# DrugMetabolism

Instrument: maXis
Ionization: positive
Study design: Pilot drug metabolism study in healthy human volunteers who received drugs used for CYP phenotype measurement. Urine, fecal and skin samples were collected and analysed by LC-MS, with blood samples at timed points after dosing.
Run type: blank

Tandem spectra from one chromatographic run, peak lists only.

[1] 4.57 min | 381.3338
high (30-100%): [381.3285]
low (0-10%): [207.1234 211.0947 217.1099 271.1429 281.1919 284.7177 323.1868 324.8872 338.2280 347.2831 356.9922 360.8666]

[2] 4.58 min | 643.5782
high (30-100%): [118.9995 121.0178 137.0084 283.8391 366.1177 374.2918 391.2963 415.0677 461.8834 485.7305 501.7794 597.0111 604.4821 643.5844]

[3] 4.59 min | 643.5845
high (30-100%): [121.0112 251.1183 298.9680 315.2047 337.2409 391.3015 393.2934 491.1901 523.0739 526.0318 541.0536 546.7836 547.2471 643.5844]

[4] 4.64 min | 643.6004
high (30-100%): [286.8832 311.1573 358.0839 373.2869 375.2965 391.2993 484.6883 491.1674 536.1430 541.0093 624.3177 625.3371 641.3430]
mid (10-30%): [377.8795]

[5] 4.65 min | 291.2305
high (30-100%): [291.2283]
mid (10-30%): [123.0069 155.0150 224.0184]
low (0-10%): [137.0107 154.0100 200.9348 223.1105 286.8791]

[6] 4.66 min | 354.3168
high (30-100%): [313.2907 331.3040 354.3123]
mid (10-30%): [77.0058 113.0763 129.0747 131.0846 147.0838 311.2741 332.3099 333.3078 349.3167]
low (0-10%): [99.0642 296.2824]

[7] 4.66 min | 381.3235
high (30-100%): [381.3286]
mid (10-30%): [363.3206]
low (0-10%): [97.9076 99.1158 197.0244 212.8542 231.0811 268.2285 317.9813 325.9086 360.3032 365.2921 366.7452 369.2529]

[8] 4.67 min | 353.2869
high (30-100%): [313.2910 331.3015]
mid (10-30%): [113.0771 117.0741 147.0850 149.0967 353.2843]
low (0-10%): [75.0281 77.0069 127.0919 131.0860 295.2876 314.2916 332.3011]

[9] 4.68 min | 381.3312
high (30-100%): [381.3305]
low (0-10%): [79.9521 127.0270 128.0302 239.1598 242.1404 265.8683 290.9244 357.7395 365.3080 379.3313 379.3644]

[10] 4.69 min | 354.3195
high (30-100%): [313.2916 331.3037 332.3031 354.3197]
mid (10-30%): [77.0062 101.0392 113.0805 131.0891 147.0826 295.2863]
low (0-10%): [117.0704 303.2750 333.3011 349.3152]

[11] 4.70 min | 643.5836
high (30-100%): [643.5892]
mid (10-30%): [153.0044 263.2097 321.1401 356.8561 373.2964 392.3026 395.3630 407.3045 411.0941 523.1705 575.2123 600.9703 626.5717]

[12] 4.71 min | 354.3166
high (30-100%): [313.2912 331.3012 354.3187]
mid (10-30%): [77.0074 89.0431 113.0791 117.0738 127.0950 129.0716 131.0878 295.2793 314.2951 315.2982 332.3089]

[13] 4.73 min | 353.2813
high (30-100%): [331.3035]
mid (10-30%): [77.0063 99.0630 131.0903 313.2884 332.3070]
low (0-10%): [75.0292 95.0157 121.0664 127.0957 129.0726 147.0843 295.2847 314.2985]

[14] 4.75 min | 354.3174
high (30-100%): [331.3027 332.3055 354.3177]
mid (10-30%): [77.0042 95.0154 99.0625 113.0789 117.0727 295.2859 313.2914 314.2934 349.3228]
low (0-10%): [85.1025 131.0880]

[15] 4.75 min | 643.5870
high (30-100%): [391.3200 643.5873]
mid (10-30%): [118.9944 137.0062 204.0434 222.9812 285.9001 368.2609 413.1135 495.2477 561.3964 640.4031]
low (0-10%): [215.1154 353.1339]

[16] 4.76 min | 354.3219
high (30-100%): [313.2903 331.3016 354.3190]
mid (10-30%): [77.0064 131.0864 295.2800 332.3027]
low (0-10%): [75.0259 85.1039 99.0613 113.0790 117.0691 314.2923 349.3179]

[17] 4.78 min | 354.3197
high (30-100%): [313.2926 331.3023 354.3213]
mid (10-30%): [77.0066 113.0778 117.0745 129.0715 295.2816 314.2936 332.3091]
low (0-10%): [95.0152 135.0840 283.2410 349.3147]

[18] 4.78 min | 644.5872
high (30-100%): [153.0010 391.2997 393.3004]
mid (10-30%): [121.0158 190.8448 216.9205 230.8412 314.7771 365.2487 407.2921 446.7678 483.5878 511.5129 604.8601]

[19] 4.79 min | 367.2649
high (30-100%): [367.2661]
mid (10-30%): [281.1837 365.2303]
low (0-10%): [128.9337 168.0712 229.0036 266.8224 293.2323 327.0656 329.1843 342.0979 352.3192 365.1071]

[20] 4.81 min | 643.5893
high (30-100%): [643.5923]
mid (10-30%): [89.0586 137.0086 138.0067 165.9254 242.9438 331.1664 376.2998 390.7651 390.9154 391.3057 506.7899 640.3510 641.3851]

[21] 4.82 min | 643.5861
high (30-100%): [643.5895]
mid (10-30%): [121.0128 137.0098 139.0229 153.0063 185.7775 324.2750 391.3004 392.3196 539.0637]
low (0-10%): [170.9964 311.2289 474.7670 522.0723]

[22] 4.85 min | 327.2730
high (30-100%): [327.2726]
mid (10-30%): [77.0070 95.0144]
low (0-10%): [112.1451 147.0850 186.2234 195.1578 223.1132 285.2868 287.1881 298.0578 307.2152 325.1546 325.2527]

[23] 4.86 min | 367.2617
high (30-100%): [367.2643]
low (0-10%): [90.9762 118.0336 118.0849 132.9453 151.0418 184.9043 234.9159 247.0125 305.2409 345.1712 359.7891 365.1288 365.1818]

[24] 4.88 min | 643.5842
high (30-100%): [643.5906]
mid (10-30%): [121.0129 153.0058 156.0175 172.0152 331.2220 333.1595 373.2990 391.3092 392.3080 407.2945 525.1517]
low (0-10%): [190.9714 320.9039]

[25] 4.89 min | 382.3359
high (30-100%): [382.3341]
mid (10-30%): [114.0127 127.0338 145.0421 287.9500 292.1257 324.3287 325.0796 344.2119 347.2935 351.2902 363.3168 364.3150 380.3107]

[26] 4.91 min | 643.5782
high (30-100%): [391.3030 643.5871]
mid (10-30%): [121.0118 137.0073 153.0067 199.1237 374.2944 377.0671 563.1600 594.9752 601.4843 608.1817 625.6003]
low (0-10%): [345.1506]

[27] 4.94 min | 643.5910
high (30-100%): [121.0134 391.3048 643.5891]
mid (10-30%): [256.8351 316.1656 335.1279 387.1524 392.2991 407.2974 408.3162 425.1716 480.8606 628.3666]
low (0-10%): [298.2426]

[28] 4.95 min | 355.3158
high (30-100%): [313.2940 331.3022 332.3076]
mid (10-30%): [77.0066 99.0620 113.0789 117.0731 129.0741 131.0882 314.2937 349.3087 355.3128]
low (0-10%): [75.0270 296.2901]

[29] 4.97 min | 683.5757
high (30-100%): [353.2840 354.2849]
mid (10-30%): [307.0531 359.7844 364.2529 368.2831 515.9319 517.4240]
low (0-10%): [197.1207 316.2396 337.2340 339.2498 350.7789 359.2960]

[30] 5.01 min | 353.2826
high (30-100%): [313.2926 331.3032]
low (0-10%): [77.0059 95.0165 99.0612 101.0440 117.0715 131.0901 147.0856 295.2853 314.2936 332.3012 349.3149 353.2795]

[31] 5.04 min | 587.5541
high (30-100%): [587.5544]
low (0-10%): [222.8815 304.9745 319.2151 329.2369 393.2031 420.2747 453.0187 464.6799 482.1666 526.3953 531.1033 547.3023 585.1728]

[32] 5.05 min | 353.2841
high (30-100%): [331.3018]
mid (10-30%): [131.0902 295.2831 313.2892 332.3051]
low (0-10%): [75.0270 77.0063 95.0151 99.0626 101.0422 113.0784 117.0729 147.0844 353.2845]

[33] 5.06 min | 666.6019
high (30-100%): [391.3030 643.5865]
mid (10-30%): [121.0120 153.0040 167.0304 245.0763 314.3005 351.1936 393.2960 493.3965 644.6040 645.6155 664.4531]
low (0-10%): [153.9992]

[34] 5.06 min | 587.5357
high (30-100%): [80.9498 177.1240 196.9695 197.9299 203.0276 221.0850 225.8748 368.2704 420.7535 527.1708 541.9684 558.0107 585.1623 585.3826]

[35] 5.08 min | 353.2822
high (30-100%): [313.2911 331.3036]
mid (10-30%): [75.0267 77.0067 95.0163 113.0784 117.0726 131.0869 147.0832 295.2792 332.3037 349.3078 353.2861]
low (0-10%): [314.2932]

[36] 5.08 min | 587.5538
high (30-100%): [80.9456 90.9763 172.0951 248.8557 265.1642 306.7969 338.9305 371.0301 377.2699 379.6843 483.3703 497.3099 553.1506 559.0226]

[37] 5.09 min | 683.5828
high (30-100%): [353.2859]
mid (10-30%): [354.2848 368.2832 368.7879]
low (0-10%): [225.8788 350.2762 350.7763 355.2851 359.2788 516.4202 527.3307]

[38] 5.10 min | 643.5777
high (30-100%): [121.0141 391.3049 392.3109 407.2974]
mid (10-30%): [85.0990 136.0490 137.0004 138.0134 171.0119 205.2000 264.8673 478.9299 625.6721 626.5881]

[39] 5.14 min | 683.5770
high (30-100%): [353.2835 354.2874]
mid (10-30%): [355.2891]
low (0-10%): [350.2729 368.2836 368.7845 515.9312 516.4274]

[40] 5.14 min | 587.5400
high (30-100%): [160.0207 163.0677 211.9926 268.8844 309.7578 357.1331 367.2602 380.9109 384.1411 472.2430 485.3655 496.7146 525.1626 579.9940]

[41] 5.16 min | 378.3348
high (30-100%): [378.3319]
mid (10-30%): [145.0409 147.1186 241.1277 321.1404 363.3190 376.1673]
low (0-10%): [127.0281 172.0445 237.0887 248.9891 320.0964 325.1531 365.3103]

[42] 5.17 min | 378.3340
high (30-100%): [378.3396]
mid (10-30%): [363.3131]
low (0-10%): [204.0663 248.0098 251.1407 311.0559 358.2671 366.7534 368.2711 376.2597]

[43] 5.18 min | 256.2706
high (30-100%): [82.9455 111.1184 126.9690 139.1073 139.9820 150.1898 195.1322 199.0572 237.1126]

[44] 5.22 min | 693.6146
high (30-100%): [693.6174]
mid (10-30%): [157.9711 367.2560 515.4127 543.2578 675.6044 677.5950]
low (0-10%): [227.0854 237.0689 239.1204 364.9024 492.0725 632.4191 652.4132]

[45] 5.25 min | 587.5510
high (30-100%): [587.5536]
low (0-10%): [140.0692 193.1544 208.1073 247.1179 313.3083 346.7830 377.2293 394.3051 523.3217 584.8148 584.8677 585.2819 585.4009]

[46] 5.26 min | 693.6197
high (30-100%): [693.6165]
mid (10-30%): [156.9887 289.1100 317.2155 332.2830 374.2154 440.3331 456.3084 501.1015 525.4102 532.9046 675.5911 676.5939]
low (0-10%): [526.4343]

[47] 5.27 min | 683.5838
high (30-100%): [353.2834 354.2863]
mid (10-30%): [359.2777 515.4252]
low (0-10%): [355.2852 368.7810 515.9241]

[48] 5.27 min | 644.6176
high (30-100%): [121.0128 137.0072 171.0121 391.3059]
mid (10-30%): [140.0301 298.0622 373.2909 374.3275 390.2969 392.3029 407.3007 408.3236 429.3525 566.3745]

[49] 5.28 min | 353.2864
high (30-100%): [313.2920 331.3034]
mid (10-30%): [332.3052]
low (0-10%): [75.0266 77.0046 95.0163 99.0630 107.0546 113.0816 117.0713 127.0916 149.0996 295.2828 349.3129]

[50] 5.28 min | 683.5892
high (30-100%): [353.2847]
mid (10-30%): [354.2899 359.2811]
low (0-10%): [355.2842 359.7765 515.4244 515.9169]

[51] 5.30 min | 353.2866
high (30-100%): [313.2899 331.3012]
mid (10-30%): [131.0880 295.2797 332.3026]
low (0-10%): [77.0054 101.0436 113.0805 115.0603 127.0961 147.0863 314.2964 333.3031 349.3177]

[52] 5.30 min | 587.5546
high (30-100%): [587.5515]
low (0-10%): [138.9040 177.1278 209.0784 294.0802 313.2698 385.1738 389.2684 456.3312 476.0038 547.2213 557.9700 560.6078 584.0214]

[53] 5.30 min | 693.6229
high (30-100%): [525.4042 526.4133 675.6053 693.6179]
mid (10-30%): [140.0707 283.0433 340.8868 340.9449 369.0045 483.2481 524.9120 525.9214 594.9968 690.4609]

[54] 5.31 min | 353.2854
high (30-100%): [313.2931 331.3014]
mid (10-30%): [77.0057 113.0784 131.0896 147.0832 332.3046 353.2818]
low (0-10%): [75.0275 117.0743 129.0753 295.2872 314.2915 349.3116]

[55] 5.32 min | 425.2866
high (30-100%): [425.2870]
low (0-10%): [83.0225 107.9666 167.1129 242.2818 251.1202 252.9845 255.0855 263.1234 265.0910 365.1037 366.2169 385.2294 407.2866]

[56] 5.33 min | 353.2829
high (30-100%): [313.2935 331.3027]
mid (10-30%): [77.0060 117.0714 127.0937 131.0878 295.2817 314.2978 332.3037 349.3184]
low (0-10%): [99.0614 111.0640 145.1049 147.0834]

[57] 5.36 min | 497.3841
high (30-100%): [497.3892]
mid (10-30%): [136.0489 301.8962 331.8154 339.2289 351.8109 449.8196 451.3385 477.0785 494.5845]
low (0-10%): [205.1105 368.7855 414.2167 441.8171]

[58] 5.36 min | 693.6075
high (30-100%): [693.6141]
mid (10-30%): [439.3181 455.3016 525.9037 526.4075 675.5971 676.6050 677.5974]
low (0-10%): [251.1013 288.2162 329.1664 390.0770 509.3004 525.4086]

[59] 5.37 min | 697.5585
high (30-100%): [455.2963 694.6197]
mid (10-30%): [196.8608 299.1516 365.1480 369.2863 422.8865 483.3554 530.9360 675.6096 679.5676 693.6191 695.6119 697.5658]

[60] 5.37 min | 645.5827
high (30-100%): [121.0133 171.0121 391.3049 643.5908]
mid (10-30%): [137.0039 155.0192 299.1485 331.1375 385.0681 624.5562 644.0057]
low (0-10%): [153.0034 507.1830 601.3314]

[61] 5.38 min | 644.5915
high (30-100%): [137.0077 391.3056 392.3017 644.5909]
mid (10-30%): [121.0114]
low (0-10%): [87.0416 123.0410 138.0070 139.0014 155.0174 172.0097 373.3051 393.3061 642.4919]

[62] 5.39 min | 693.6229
high (30-100%): [693.6154]
mid (10-30%): [311.2862 493.2509 525.4025 526.4062 527.4123 527.9162 675.6050 676.6140 677.5959 678.5703]
low (0-10%): [174.9698 332.3041 393.2354]

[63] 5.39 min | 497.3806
high (30-100%): [497.3799]
mid (10-30%): [83.0109 83.0897 123.0397 171.0180 252.1386 312.1463 409.2126 437.1844 454.9157 455.3162 475.3882 495.3199 495.5803]

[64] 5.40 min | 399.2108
high (30-100%): [399.2140]
mid (10-30%): [243.0734]
low (0-10%): [117.9607 222.0126 243.0557 283.1127 367.9947 368.2857 377.0075 378.0001 379.3129 384.3271 388.9910 397.3472]

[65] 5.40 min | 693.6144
high (30-100%): [693.6074]
mid (10-30%): [441.3195 518.0828 524.9056 525.4134 525.9064 526.4036]
low (0-10%): [168.1041 332.3236 533.9276 579.0258 675.6008 676.2601 676.6063]

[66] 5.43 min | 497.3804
high (30-100%): [497.3839]
mid (10-30%): [269.1419 329.3182 478.4507]
low (0-10%): [80.9482 178.9751 232.1036 286.3388 295.1197 299.9363 494.2669 494.3290 495.1938 495.3576]

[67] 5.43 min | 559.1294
high (30-100%): [559.1293]
low (0-10%): [80.9462 111.8693 225.0568 227.9472 235.9090 283.0484 283.1349 286.8788 356.0771 373.1046 374.0844 381.9780 527.3527]

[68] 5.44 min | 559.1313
high (30-100%): [559.1313]
low (0-10%): [208.0353 223.0657 224.0679 225.0602 242.0948 269.0024 299.0663 300.0616 357.0698 360.8698 371.0980 372.0982 373.0988]

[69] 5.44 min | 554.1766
high (30-100%): [223.0637 299.0601 355.0682 371.0999]
mid (10-30%): [224.0642 225.0434 266.9980 281.0513 285.0108 356.0702 357.0632 372.1008 373.1006]
low (0-10%): [207.0344]

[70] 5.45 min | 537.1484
high (30-100%): [355.0699 371.1015]
mid (10-30%): [223.0619 297.0823 299.0598 356.0665 357.0731 372.0993 373.0953 497.2851]
low (0-10%): [207.0311 224.0690 285.0118 475.2958]

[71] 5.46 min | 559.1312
high (30-100%): [559.1318]
low (0-10%): [223.0644 224.0659 225.0657 287.0105 299.0630 357.0690 358.0701 371.0924 372.1022 373.0951 477.3856 543.4329 556.8087]

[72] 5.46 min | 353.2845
high (30-100%): [313.2913 331.3021]
mid (10-30%): [77.0066 99.0620 131.0897 147.0836 295.2820 332.3026 349.3152 353.2817]
low (0-10%): [93.0363 117.0760 141.1112 314.3004]

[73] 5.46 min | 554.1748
high (30-100%): [223.0625 355.0677 371.1017]
mid (10-30%): [225.0375 226.0457 266.9972 281.0515 285.0132 299.0623 356.0648 357.0627 373.0955 550.6280 551.6333]

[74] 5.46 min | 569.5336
high (30-100%): [569.5341]
mid (10-30%): [566.5677]
low (0-10%): [185.0257 249.0663 282.2784 283.2570 283.2804 307.1886 310.3424 311.3090 317.2496 551.5231 551.5555 566.6238]

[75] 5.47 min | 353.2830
high (30-100%): [331.3026]
mid (10-30%): [131.0901 147.0824 313.2937 332.3068 353.2837]
low (0-10%): [95.0152 99.0637 117.0725 129.0731 141.1069 295.2806 314.2960 349.3155]

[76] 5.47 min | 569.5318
high (30-100%): [569.5347]
mid (10-30%): [282.2732 283.2835 311.2863 311.3185 551.5350]
low (0-10%): [206.1223 209.0787 229.8196 310.3040 314.8852 453.3189 566.2982 566.6142]

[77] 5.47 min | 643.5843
high (30-100%): [121.0155 153.0041 391.3061 392.3061 643.5897]
mid (10-30%): [122.0176 137.0080 139.0075 171.0203 179.0542 373.2956 374.2934 389.3370 407.2998]

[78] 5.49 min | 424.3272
high (30-100%): [424.3250]
mid (10-30%): [125.0209 319.2847 331.0136 336.7608 422.2754]
low (0-10%): [138.9034 288.8303 322.1477 349.2113 351.9661 407.4358 422.4397]

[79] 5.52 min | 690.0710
high (30-100%): [331.3029 354.2883 355.2881 522.9133 524.3364 524.4091 524.9074 525.4109 525.9073 526.4132 675.6155 676.6002]
mid (10-30%): [439.3095 523.4216]

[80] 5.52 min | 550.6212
high (30-100%): [550.6276]
mid (10-30%): [374.8062]
low (0-10%): [124.0856 184.1115 300.9640 305.1396 331.3040 355.0739 371.1105 507.4043 511.0828 521.4388 536.1103 547.4333]

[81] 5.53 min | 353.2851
high (30-100%): [313.2932 331.3046]
mid (10-30%): [77.0066 99.0631 117.0726 131.0869 295.2799 332.3077]
low (0-10%): [103.0602 113.0784 125.1296 135.0852 253.2954 349.3168]

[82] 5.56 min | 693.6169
high (30-100%): [693.6160]
mid (10-30%): [524.9205 525.4131 526.4053 676.6012]
low (0-10%): [204.8862 254.9835 260.9826 333.7808 359.7823 524.4137 657.4347 672.6384 685.6962]

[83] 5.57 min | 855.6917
high (30-100%): [381.2963]
mid (10-30%): [382.3042 497.3811]
low (0-10%): [192.9904 372.1697 381.2513 498.3725 499.3962 526.9391 529.4245 704.5225 746.9925 852.5204]

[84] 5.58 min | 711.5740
high (30-100%): [381.2964]
mid (10-30%): [353.2741 382.3026 524.9054 709.1523]
low (0-10%): [179.0018 238.9721 332.3039 354.2690 377.2729 379.2912 524.4125 526.3984 545.4197]

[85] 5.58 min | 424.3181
high (30-100%): [424.3202]
mid (10-30%): [167.0530 177.0776 380.3905 381.3943 408.3796 409.3791 422.3497]
low (0-10%): [237.1444 242.2837 296.1964 347.2108 369.1730 381.3307]

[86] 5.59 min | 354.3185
high (30-100%): [313.2937 331.3027 354.3192]
mid (10-30%): [77.0062 113.0778 117.0744 131.0891 332.3044]
low (0-10%): [75.0272 95.0157 121.0676 295.2806 314.2946 349.3154]

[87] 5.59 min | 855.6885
high (30-100%): [381.2996]
mid (10-30%): [382.3066 497.3781 498.3883]
low (0-10%): [182.0482 366.7654 382.2599 453.7720 468.7319 497.1938 499.3313 524.4066 524.9158 806.9861]

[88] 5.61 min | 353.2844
high (30-100%): [313.2924 331.3035]
mid (10-30%): [95.0175 131.0883 332.3039 353.2807]
low (0-10%): [77.0066 93.0384 99.0636 111.0608 129.0753 147.0830 295.2844 349.3141]

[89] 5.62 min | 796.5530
high (30-100%): [796.5583]
mid (10-30%): [462.3565]
low (0-10%): [80.9519 353.2807 354.1964 437.1956 527.3147 537.1144 555.8089 587.3873 588.1605 602.4728 752.3453 792.4196]

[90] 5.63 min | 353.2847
high (30-100%): [313.2954 331.3044 353.2802]
mid (10-30%): [77.0048 99.0619 131.0917 147.0822 295.2848 314.2968 332.3075]
low (0-10%): [75.0275 95.0152 101.0414 113.0780]

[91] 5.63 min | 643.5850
high (30-100%): [391.3064 643.5897]
mid (10-30%): [121.0134 137.0058 311.3057 363.1807 392.3053 641.4912]
low (0-10%): [138.0132 153.0065 154.9998 171.0128 287.0200 473.3101]
